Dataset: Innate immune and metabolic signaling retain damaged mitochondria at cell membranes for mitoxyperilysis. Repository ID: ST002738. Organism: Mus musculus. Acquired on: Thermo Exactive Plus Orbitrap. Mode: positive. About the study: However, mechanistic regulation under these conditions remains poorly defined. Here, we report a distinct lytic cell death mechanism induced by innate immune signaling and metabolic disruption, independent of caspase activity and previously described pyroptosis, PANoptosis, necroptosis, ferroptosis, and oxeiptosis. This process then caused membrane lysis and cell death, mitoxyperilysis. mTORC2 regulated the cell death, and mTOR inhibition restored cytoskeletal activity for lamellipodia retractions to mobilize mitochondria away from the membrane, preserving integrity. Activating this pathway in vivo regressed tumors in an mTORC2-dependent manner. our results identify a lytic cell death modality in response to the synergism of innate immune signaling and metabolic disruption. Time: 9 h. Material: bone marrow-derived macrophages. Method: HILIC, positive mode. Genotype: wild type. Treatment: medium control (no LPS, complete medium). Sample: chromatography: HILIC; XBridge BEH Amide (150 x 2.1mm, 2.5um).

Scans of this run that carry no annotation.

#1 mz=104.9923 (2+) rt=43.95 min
| mz | RelativeIntensity |
| ---: | ---: |
| 54.4797 | 12 |
| 61.0286 | 28 |
| 65.3253 | 14 |
| 69.7984 | 13 |
| 71.9929 | 13 |
| 74.3536 | 15 |
| 77.1989 | 14 |
| 79.0542 | 29 |
| 79.0606 | 14 |
| 79.8320 | 14 |
| 87.0440 | 100 |
| 87.7215 | 15 |
| 89.1273 | 15 |
| 94.1732 | 13 |
| 95.8619 | 15 |

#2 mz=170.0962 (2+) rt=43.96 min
| mz | RelativeIntensity |
| ---: | ---: |
| 59.0607 | 5 |
| 68.0496 | 8 |
| 70.0652 | 14 |
| 92.0495 | 8 |
| 93.0573 | 9 |
| 111.0917 | 92 |
| 112.0758 | 4 |
| 145.9666 | 4 |
| 163.9773 | 4 |
| 170.0965 | 100 |

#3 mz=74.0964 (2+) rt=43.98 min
| mz | RelativeIntensity |
| ---: | ---: |
| 56.0498 | 1 |
| 57.0338 | 1 |
| 74.0964 | 100 |
| 91.6209 | 1 |

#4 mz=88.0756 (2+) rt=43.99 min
| mz | RelativeIntensity |
| ---: | ---: |
| 56.0498 | 1 |
| 60.0447 | 2 |
| 70.0652 | 32 |
| 71.0492 | 1 |
| 72.9981 | 5 |
| 88.0757 | 100 |

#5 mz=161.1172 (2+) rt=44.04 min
| mz | RelativeIntensity |
| ---: | ---: |
| 50.4457 | 7 |
| 51.2659 | 8 |
| 52.5162 | 9 |
| 57.0701 | 17 |
| 60.0470 | 8 |
| 61.2006 | 9 |
| 62.2805 | 10 |
| 65.6009 | 8 |
| 65.6182 | 7 |
| 65.8428 | 9 |
| 70.2161 | 8 |
| 71.8761 | 8 |
| 80.2747 | 10 |
| 87.0441 | 100 |
| 101.7020 | 9 |
| 105.0698 | 11 |
| 115.7468 | 9 |
| 123.5776 | 10 |
| 133.1012 | 14 |
| 145.1933 | 10 |
| 165.3132 | 9 |
| 173.8494 | 10 |

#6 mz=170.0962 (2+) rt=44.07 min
| mz | RelativeIntensity |
| ---: | ---: |
| 59.0607 | 6 |
| 68.0496 | 7 |
| 70.0652 | 13 |
| 92.0495 | 10 |
| 93.0573 | 8 |
| 111.0917 | 91 |
| 112.0757 | 4 |
| 145.9667 | 3 |
| 163.9771 | 4 |
| 170.0965 | 100 |

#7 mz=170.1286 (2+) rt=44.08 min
| mz | RelativeIntensity |
| ---: | ---: |
| 59.0607 | 6 |
| 68.0496 | 8 |
| 70.0652 | 15 |
| 91.6222 | 3 |
| 92.0495 | 10 |
| 93.0573 | 9 |
| 111.0917 | 100 |
| 112.0756 | 3 |
| 145.9666 | 4 |
| 163.9771 | 5 |
| 170.1288 | 10 |

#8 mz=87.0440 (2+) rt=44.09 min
| mz | RelativeIntensity |
| ---: | ---: |
| 52.9589 | 2 |
| 55.0554 | 2 |
| 59.0494 | 13 |
| 59.0605 | 2 |
| 59.8903 | 2 |
| 68.2159 | 2 |
| 68.8665 | 2 |
| 69.0336 | 2 |
| 70.0652 | 21 |
| 79.6624 | 2 |
| 81.3952 | 2 |
| 87.0441 | 100 |
| 90.9225 | 2 |

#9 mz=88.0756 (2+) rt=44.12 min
| mz | RelativeIntensity |
| ---: | ---: |
| 53.0389 | 1 |
| 56.0498 | 1 |
| 60.0447 | 2 |
| 70.0652 | 28 |
| 71.0491 | 1 |
| 72.9981 | 4 |
| 88.0757 | 100 |

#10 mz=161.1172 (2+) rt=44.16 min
| mz | RelativeIntensity |
| ---: | ---: |
| 50.1566 | 6 |
| 57.0702 | 10 |
| 72.9252 | 6 |
| 73.0558 | 7 |
| 87.0441 | 100 |
| 88.6551 | 7 |
| 93.0446 | 11 |
| 105.0697 | 12 |
| 108.8781 | 8 |
| 109.1924 | 8 |
| 110.4098 | 7 |
| 119.0856 | 40 |
| 131.2500 | 8 |
| 131.4649 | 8 |
| 142.2791 | 6 |
| 155.1103 | 8 |
| 167.2040 | 8 |
| 174.4702 | 8 |
| 179.0642 | 7 |

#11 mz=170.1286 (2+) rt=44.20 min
| mz | RelativeIntensity |
| ---: | ---: |
| 59.0607 | 6 |
| 68.0496 | 8 |
| 70.0652 | 14 |
| 92.0495 | 10 |
| 93.0573 | 10 |
| 111.0917 | 100 |
| 112.0757 | 4 |
| 145.9665 | 4 |
| 163.9771 | 6 |
| 170.1289 | 9 |

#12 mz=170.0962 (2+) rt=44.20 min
| mz | RelativeIntensity |
| ---: | ---: |
| 59.0606 | 5 |
| 68.0496 | 6 |
| 70.0652 | 14 |
| 92.0495 | 8 |
| 93.0573 | 8 |
| 111.0917 | 83 |
| 112.0757 | 3 |
| 145.9666 | 4 |
| 163.9771 | 5 |
| 170.0964 | 100 |
